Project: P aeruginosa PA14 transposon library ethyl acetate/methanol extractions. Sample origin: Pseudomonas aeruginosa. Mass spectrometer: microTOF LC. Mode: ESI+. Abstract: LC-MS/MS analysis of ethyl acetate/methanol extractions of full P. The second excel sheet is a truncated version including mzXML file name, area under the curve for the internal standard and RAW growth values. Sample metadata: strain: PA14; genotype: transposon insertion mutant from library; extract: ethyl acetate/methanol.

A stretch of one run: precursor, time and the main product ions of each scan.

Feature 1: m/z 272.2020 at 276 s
M/Z:
159.068, 160.072, 168.081, 172.076, 173.080, 175.061, 184.075, 185.082, 186.089, 198.089, 270.185, 272.201
Relative intensity:
37, 5, 4, 19, 4, 4, 26, 15, 5, 2, 38, 100

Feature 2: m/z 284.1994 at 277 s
M/Z:
113.958, 130.065, 157.079, 158.060, 159.065, 160.072, 162.055, 168.082, 170.063, 172.073, 173.077, 174.082, 175.060, 176.067, 182.089, 184.075, 186.064, 187.067, 188.069, 189.070, 198.088, 199.092, 200.072, 202.082, 212.080, 213.089, 214.127, 214.201, 215.089, 226.079, 228.144, 242.109, 244.167, 269.911, 282.174, 284.198
Relative intensity:
5, 7, 5, 7, 74, 27, 7, 8, 6, 35, 5, 8, 29, 7, 7, 26, 20, 8, 15, 5, 25, 13, 6, 7, 5, 5, 5, 6, 6, 5, 4, 7, 7, 7, 5, 100

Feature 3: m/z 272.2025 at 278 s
M/Z:
159.068, 160.072, 168.080, 172.076, 173.080, 175.062, 184.075, 185.082, 186.089, 198.088, 270.185, 272.202
Relative intensity:
34, 4, 3, 16, 5, 2, 18, 10, 4, 2, 30, 100

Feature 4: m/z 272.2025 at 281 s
M/Z:
159.068, 160.070, 168.080, 172.075, 173.081, 175.063, 184.075, 185.083, 186.088, 187.093, 198.090, 270.186, 272.202
Relative intensity:
37, 3, 1, 16, 4, 1, 13, 7, 3, 1, 1, 19, 100

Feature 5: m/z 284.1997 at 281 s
M/Z:
81.069, 132.042, 133.048, 144.175, 145.044, 146.056, 159.067, 162.047, 171.070, 172.081, 173.085, 174.057, 175.063, 177.075, 180.081, 184.074, 185.081, 186.060, 187.085, 188.067, 189.073, 198.090, 199.058, 200.103, 201.069, 212.061, 214.080, 223.108, 244.166, 258.217, 284.198
Relative intensity:
8, 11, 13, 14, 13, 24, 100, 16, 7, 10, 13, 12, 71, 10, 8, 35, 12, 33, 9, 9, 13, 30, 8, 13, 18, 9, 13, 7, 10, 11, 95

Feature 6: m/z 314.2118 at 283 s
M/Z:
119.091, 132.043, 147.055, 153.016, 158.061, 159.067, 160.071, 162.058, 172.075, 174.055, 175.062, 176.074, 183.062, 184.073, 185.086, 186.088, 188.072, 189.070, 196.070, 198.086, 202.080, 211.102, 213.121, 227.096, 230.122, 246.103, 247.114, 260.055, 263.116, 267.091, 269.106, 273.199, 296.198, 314.212
Relative intensity:
6, 6, 11, 5, 10, 63, 17, 7, 59, 8, 22, 26, 13, 23, 6, 9, 11, 7, 11, 15, 13, 10, 9, 9, 11, 7, 6, 7, 8, 7, 10, 6, 7, 100

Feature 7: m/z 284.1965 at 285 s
M/Z:
146.057, 147.065, 157.056, 158.059, 159.065, 172.081, 174.045, 175.062, 176.067, 184.075, 185.079, 186.055, 188.072, 189.087, 198.088, 199.066, 200.067, 201.082, 214.080, 229.127, 240.130, 247.144, 279.866, 284.200
Relative intensity:
100, 26, 32, 21, 41, 14, 25, 98, 11, 54, 11, 85, 35, 18, 28, 16, 44, 12, 10, 13, 12, 13, 12, 94

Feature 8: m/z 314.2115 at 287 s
M/Z:
73.048, 131.048, 132.043, 143.075, 144.050, 146.017, 154.059, 156.070, 158.065, 159.069, 160.070, 162.052, 163.065, 172.077, 173.074, 174.053, 175.061, 176.071, 183.066, 184.074, 185.079, 188.068, 190.079, 196.066, 198.091, 199.091, 200.103, 212.099, 216.097, 225.035, 238.119, 247.114, 260.057, 301.112, 312.197, 314.213
Relative intensity:
6, 8, 8, 6, 14, 8, 8, 8, 13, 55, 21, 25, 8, 28, 8, 21, 38, 10, 14, 24, 22, 10, 7, 12, 11, 8, 13, 14, 6, 9, 7, 6, 14, 6, 6, 100

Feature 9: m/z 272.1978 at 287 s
M/Z:
84.081, 119.021, 133.048, 134.996, 146.056, 155.089, 159.069, 160.065, 162.055, 168.082, 172.076, 173.082, 174.048, 175.061, 184.074, 185.081, 186.060, 187.068, 188.073, 189.084, 190.088, 198.087, 199.067, 200.071, 241.138, 270.187, 270.320, 272.198
Relative intensity:
5, 3, 3, 3, 3, 3, 33, 3, 5, 4, 15, 4, 7, 11, 47, 10, 8, 3, 4, 3, 4, 10, 5, 4, 4, 31, 3, 100

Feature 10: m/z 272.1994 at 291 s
M/Z:
132.079, 159.065, 160.070, 161.075, 168.075, 172.076, 173.083, 175.062, 176.067, 183.071, 184.076, 185.084, 186.058, 187.098, 233.149, 235.021, 270.185, 270.309, 272.200
Relative intensity:
10, 34, 13, 9, 26, 26, 6, 10, 6, 5, 51, 19, 8, 4, 9, 5, 63, 5, 100

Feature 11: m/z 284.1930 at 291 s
M/Z:
104.051, 130.065, 132.035, 146.060, 147.065, 156.049, 158.056, 159.071, 168.074, 172.077, 174.048, 175.064, 176.067, 184.074, 185.082, 186.055, 187.064, 188.070, 189.070, 198.088, 199.080, 200.074, 202.085, 212.108, 213.081, 215.079, 226.120, 228.183, 268.176, 284.195
Relative intensity:
5, 6, 5, 22, 11, 7, 10, 17, 6, 14, 11, 51, 7, 22, 14, 100, 4, 21, 5, 26, 5, 14, 18, 8, 9, 4, 3, 5, 5, 43

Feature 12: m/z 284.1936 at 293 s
M/Z:
105.042, 118.070, 129.086, 130.065, 131.041, 146.058, 147.064, 155.081, 158.062, 159.065, 160.077, 162.104, 172.072, 174.055, 175.063, 176.067, 183.071, 184.073, 185.085, 186.056, 187.066, 188.069, 189.078, 190.088, 198.084, 199.058, 200.073, 201.069, 202.082, 210.089, 212.099, 213.065, 214.089, 216.099, 230.108, 238.148
Relative intensity:
4, 7, 6, 3, 5, 28, 5, 3, 10, 21, 5, 3, 20, 12, 32, 8, 5, 34, 8, 100, 3, 19, 8, 3, 5, 9, 13, 6, 8, 5, 5, 5, 5, 3, 5, 3

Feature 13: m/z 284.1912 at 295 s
M/Z:
93.052, 117.054, 120.045, 145.064, 146.060, 155.057, 158.059, 159.066, 160.069, 168.082, 170.038, 172.072, 173.077, 174.053, 175.061, 176.067, 184.077, 185.080, 186.056, 187.055, 188.069, 199.063, 200.074, 201.076, 202.087, 210.098, 228.105, 243.231
Relative intensity:
4, 4, 3, 4, 20, 3, 7, 15, 7, 3, 3, 14, 3, 23, 44, 8, 15, 9, 100, 4, 20, 6, 15, 7, 10, 7, 3, 4

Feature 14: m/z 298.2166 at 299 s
M/Z:
146.063, 147.066, 158.065, 158.906, 159.066, 160.068, 167.055, 168.086, 172.076, 173.077, 174.048, 175.060, 183.067, 184.073, 185.085, 186.087, 195.076, 196.075, 198.094, 199.082, 200.108, 201.114, 211.096, 212.096, 214.115, 224.108, 225.111, 226.894, 229.078, 240.149, 244.904, 253.091, 279.812, 280.217, 296.196, 298.215
Relative intensity:
4, 5, 5, 3, 64, 7, 2, 5, 28, 10, 5, 7, 5, 42, 12, 6, 4, 3, 4, 6, 3, 3, 3, 6, 3, 5, 4, 5, 7, 4, 3, 3, 4, 3, 24, 100

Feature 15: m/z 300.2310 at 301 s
M/Z:
107.083, 118.063, 145.057, 158.056, 159.068, 160.073, 162.055, 168.081, 172.075, 173.081, 184.074, 185.083, 186.087, 187.090, 198.087, 199.103, 202.091, 256.163, 298.215, 300.231
Relative intensity:
2, 1, 3, 2, 27, 4, 1, 3, 14, 5, 24, 13, 6, 2, 10, 2, 2, 1, 46, 100

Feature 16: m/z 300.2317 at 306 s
M/Z:
120.045, 147.062, 159.067, 160.066, 168.076, 171.070, 172.075, 173.080, 184.076, 185.082, 186.085, 187.094, 198.087, 199.094, 200.097, 255.205, 298.216, 300.231
Relative intensity:
2, 1, 30, 1, 4, 1, 20, 5, 13, 10, 4, 1, 2, 2, 1, 1, 37, 100

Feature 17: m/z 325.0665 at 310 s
M/Z:
97.003, 100.021, 123.117, 127.059, 128.977, 146.033, 156.011, 156.083, 159.068, 160.074, 161.035, 168.074, 172.070, 173.085, 185.087, 186.076, 190.026, 192.035, 198.088, 199.103, 200.013, 210.126, 224.099, 245.104, 253.102, 256.173, 283.696
Relative intensity:
26, 16, 28, 21, 23, 27, 24, 13, 48, 62, 17, 21, 100, 65, 57, 13, 29, 14, 14, 18, 19, 19, 19, 16, 16, 16, 30

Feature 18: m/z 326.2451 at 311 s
M/Z:
99.042, 100.027, 120.038, 128.052, 146.017, 159.063, 172.066, 173.078, 174.093, 178.035, 182.054, 184.076, 185.087, 188.072, 190.029, 191.038, 192.044, 197.085, 198.089, 202.083, 211.106, 254.147, 255.134, 284.232, 324.230, 326.247
Relative intensity:
6, 7, 5, 7, 5, 13, 32, 8, 5, 4, 4, 5, 12, 10, 23, 11, 8, 4, 20, 7, 5, 9, 4, 4, 32, 100

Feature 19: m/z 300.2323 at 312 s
M/Z:
159.068, 160.074, 168.080, 172.076, 173.080, 184.077, 185.082, 186.088, 187.092, 198.094, 298.217, 300.232
Relative intensity:
26, 4, 2, 14, 3, 19, 16, 4, 1, 2, 47, 100

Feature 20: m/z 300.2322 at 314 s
M/Z:
159.067, 160.078, 168.078, 172.075, 173.078, 184.074, 185.083, 186.090, 198.090, 298.214, 300.232
Relative intensity:
27, 2, 2, 19, 4, 18, 6, 5, 3, 46, 100

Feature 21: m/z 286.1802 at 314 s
M/Z:
130.058, 133.055, 146.054, 147.067, 159.059, 169.026, 174.057, 175.064, 176.077, 183.071, 186.056, 188.068, 192.049, 198.097, 200.068, 201.078, 202.092, 207.060, 210.107, 214.090, 230.035, 230.199, 241.069, 270.204, 284.201, 286.179
Relative intensity:
4, 5, 7, 6, 6, 6, 7, 69, 3, 6, 56, 20, 6, 5, 12, 5, 5, 5, 3, 6, 8, 7, 5, 6, 4, 100

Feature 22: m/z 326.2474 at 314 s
M/Z:
98.055, 121.053, 128.052, 129.057, 145.049, 146.025, 158.064, 159.067, 160.065, 162.055, 172.072, 173.079, 174.085, 177.032, 180.047, 183.064, 184.076, 185.088, 186.100, 187.094, 190.030, 197.076, 198.090, 199.093, 201.114, 210.089, 212.103, 224.109, 225.121, 227.134, 242.149, 245.093, 271.190, 316.784, 324.229, 326.247
Relative intensity:
5, 4, 4, 7, 10, 7, 6, 21, 7, 6, 50, 18, 8, 4, 4, 11, 32, 19, 8, 6, 14, 5, 47, 4, 5, 4, 5, 3, 7, 4, 5, 5, 4, 5, 44, 100

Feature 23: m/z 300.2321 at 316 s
M/Z:
145.049, 159.068, 160.072, 163.210, 168.076, 172.076, 173.081, 180.981, 183.071, 184.074, 185.079, 186.087, 187.103, 212.108, 214.115, 224.109, 228.134, 241.049, 256.153, 298.218, 300.231
Relative intensity:
2, 35, 3, 2, 6, 12, 2, 2, 2, 19, 5, 4, 2, 3, 2, 2, 3, 2, 3, 24, 100

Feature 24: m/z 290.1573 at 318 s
M/Z:
119.070, 120.038, 146.056, 159.075, 163.063, 174.051, 175.060, 176.067, 186.093, 187.059, 189.071, 202.083, 217.084, 219.014, 245.104, 263.116, 270.184, 287.186, 288.195
Relative intensity:
5, 7, 5, 5, 4, 4, 30, 5, 8, 8, 10, 6, 9, 4, 6, 9, 6, 5, 100

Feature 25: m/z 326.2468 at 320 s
M/Z:
128.045, 130.065, 145.056, 146.033, 155.073, 159.068, 160.074, 170.063, 172.073, 173.082, 175.062, 183.062, 184.076, 185.085, 186.093, 187.094, 188.081, 189.061, 190.034, 198.089, 199.099, 200.101, 210.116, 221.066, 224.013, 225.112, 229.185, 238.139, 239.123, 242.149, 254.151, 256.163, 285.233, 296.205, 324.229, 326.246
Relative intensity:
3, 3, 3, 2, 2, 13, 2, 3, 42, 9, 3, 6, 16, 4, 5, 3, 3, 4, 7, 12, 3, 9, 3, 3, 4, 3, 3, 3, 2, 3, 3, 2, 3, 3, 42, 100

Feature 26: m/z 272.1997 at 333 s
M/Z:
99.048, 159.069, 160.065, 172.076, 173.085, 175.053, 184.076, 185.077, 186.093, 188.054, 196.075, 199.103, 213.102, 270.180, 272.199
Relative intensity:
6, 26, 6, 16, 6, 7, 9, 7, 8, 7, 13, 9, 5, 21, 100

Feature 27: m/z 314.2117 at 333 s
M/Z:
92.046, 111.071, 132.079, 146.079, 147.074, 170.089, 175.064, 188.062, 199.112, 209.073, 214.117, 245.104, 252.726, 270.183, 296.199, 312.208
Relative intensity:
22, 38, 23, 22, 28, 40, 100, 45, 39, 25, 36, 14, 29, 27, 35, 34

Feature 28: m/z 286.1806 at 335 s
M/Z:
149.021, 172.077, 174.057, 175.064, 176.067, 184.072, 186.057, 187.059, 198.088, 201.078, 227.124, 247.144, 270.183, 271.190, 286.183
Relative intensity:
24, 12, 33, 76, 22, 45, 47, 20, 24, 21, 18, 21, 18, 14, 100

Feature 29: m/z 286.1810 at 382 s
M/Z:
130.058, 146.064, 147.067, 160.073, 172.081, 175.066, 176.067, 183.176, 184.116, 186.054, 187.061, 188.066, 191.064, 212.108, 284.179, 286.185
Relative intensity:
12, 11, 10, 16, 9, 36, 16, 25, 15, 52, 17, 28, 13, 13, 9, 100

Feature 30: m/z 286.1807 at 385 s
M/Z:
134.050, 146.061, 147.071, 158.064, 162.072, 170.097, 174.060, 175.061, 176.067, 184.072, 186.060, 187.068, 188.069, 189.075, 198.088, 200.067, 202.092, 284.198, 286.178
Relative intensity:
23, 35, 47, 26, 19, 15, 23, 100, 27, 32, 59, 15, 30, 23, 57, 52, 32, 21, 98

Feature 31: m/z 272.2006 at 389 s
M/Z:
93.070, 156.082, 159.064, 168.084, 172.072, 173.077, 175.062, 184.073, 185.085, 186.097, 256.224, 270.089, 270.182, 272.200
Relative intensity:
10, 7, 26, 8, 11, 6, 16, 14, 5, 5, 6, 10, 32, 100

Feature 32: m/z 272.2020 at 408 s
M/Z:
159.070, 160.073, 170.063, 172.074, 184.074, 185.085, 196.084, 198.092, 200.112, 230.102, 242.159, 270.188, 272.202
Relative intensity:
29, 8, 10, 14, 40, 20, 7, 9, 7, 7, 8, 46, 100

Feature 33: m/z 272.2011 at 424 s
M/Z:
120.050, 159.068, 160.078, 161.075, 168.085, 172.070, 175.062, 184.075, 185.086, 186.087, 191.126, 270.187, 272.199
Relative intensity:
8, 30, 7, 10, 7, 18, 6, 14, 5, 12, 7, 33, 100

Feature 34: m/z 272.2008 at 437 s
M/Z:
130.065, 159.065, 160.073, 168.074, 172.081, 175.062, 184.074, 185.077, 186.084, 205.065, 212.089, 270.182, 272.205
Relative intensity:
5, 28, 5, 6, 25, 11, 39, 33, 8, 9, 6, 64, 100

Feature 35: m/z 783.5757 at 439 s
M/Z:
189.012, 281.168, 301.141, 391.277, 392.293, 393.294, 394.299, 413.263, 414.269, 415.259
Relative intensity:
3, 4, 12, 46, 12, 80, 22, 100, 37, 6

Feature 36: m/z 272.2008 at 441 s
M/Z:
140.048, 159.068, 160.073, 168.079, 169.075, 172.076, 173.089, 175.058, 177.032, 184.072, 185.084, 186.091, 188.070, 199.094, 225.063, 270.187, 272.200
Relative intensity:
5, 34, 6, 3, 9, 12, 4, 5, 5, 28, 18, 14, 4, 4, 4, 42, 100

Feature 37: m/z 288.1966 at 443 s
M/Z:
129.063, 146.052, 147.066, 158.055, 160.065, 162.055, 174.059, 175.062, 176.066, 184.072, 186.055, 188.062, 189.078, 198.096, 200.102, 226.122, 233.138, 240.099, 286.179
Relative intensity:
13, 19, 16, 19, 14, 15, 10, 62, 11, 13, 94, 26, 18, 12, 14, 12, 13, 20, 100

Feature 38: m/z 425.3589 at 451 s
M/Z:
162.047, 184.141, 293.157, 377.260, 393.275, 407.293, 408.279, 408.704, 423.324, 425.356
Relative intensity:
5, 5, 5, 4, 5, 14, 5, 4, 100, 22

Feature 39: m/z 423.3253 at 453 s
M/Z:
121.025, 161.140, 212.117, 253.183, 377.239, 379.244, 381.283, 391.267, 393.293, 407.284, 408.286, 417.671, 420.293, 421.190, 421.353, 423.325
Relative intensity:
6, 5, 3, 5, 3, 3, 3, 6, 3, 16, 4, 3, 3, 2, 3, 100

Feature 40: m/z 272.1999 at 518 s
M/Z:
146.056, 159.066, 160.068, 172.091, 173.077, 177.066, 184.073, 185.080, 186.094, 256.173, 270.185, 272.199
Relative intensity:
6, 19, 8, 7, 7, 7, 14, 20, 15, 5, 38, 100
